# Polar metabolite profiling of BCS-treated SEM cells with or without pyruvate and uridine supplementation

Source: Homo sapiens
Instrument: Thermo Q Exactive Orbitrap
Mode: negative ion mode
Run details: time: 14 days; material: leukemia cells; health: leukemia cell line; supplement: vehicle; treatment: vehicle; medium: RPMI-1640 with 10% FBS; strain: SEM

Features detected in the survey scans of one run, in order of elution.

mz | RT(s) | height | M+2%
275.980 | 411 | 1.5e5 | -
273.976 | 411 | 1.4e5 | -
303.975 | 411 | 1.4e5 | -
625.951 | 411 | 1.4e5 | -
394.750 | 411 | 1.2e5 | -
261.979 | 411 | 1.2e5 | -
274.000 | 411 | 1.2e5 | -
87.009 | 413 | 6.0e5 | -
197.996 | 413 | 9.3e4 | -
313.004 | 413 | 6.2e4 | -
138.986 | 415 | 1.1e6 | -
229.986 | 415 | 8.0e5 | -
350.975 | 415 | 5.9e5 | -
394.938 | 415 | 4.2e5 | -
394.943 | 415 | 3.7e5 | -
792.940 | 415 | 3.7e5 | -
122.991 | 415 | 2.0e5 | -
110.991 | 415 | 2.0e5 | -
275.980 | 415 | 1.6e5 | -
273.976 | 415 | 1.1e5 | -
172.958 | 415 | 1.1e5 | -
98.743 | 415 | 1.0e5 | -
332.063 | 415 | 8.1e4 | -
321.985 | 415 | 6.9e4 | -
151.981 | 415 | 6.6e4 | -
112.988 | 416 | 7.1e5 | -
356.999 | 416 | 2.2e5 | -
228.993 | 416 | 1.3e5 | -
365.036 | 417 | 6.2e5 | -
111.009 | 418 | 1.2e6 | -
141.017 | 418 | 9.5e4 | -
549.025 | 418 | 5.5e4 | -
143.108 | 419 | 8.2e5 | -
128.035 | 419 | 7.3e5 | -
121.029 | 421 | 9.7e5 | -
347.026 | 421 | 6.6e5 | -
364.052 | 421 | 1.5e5 | -
169.087 | 421 | 1.3e5 | -
134.046 | 421 | 9.2e4 | -
152.035 | 421 | 8.1e4 | -
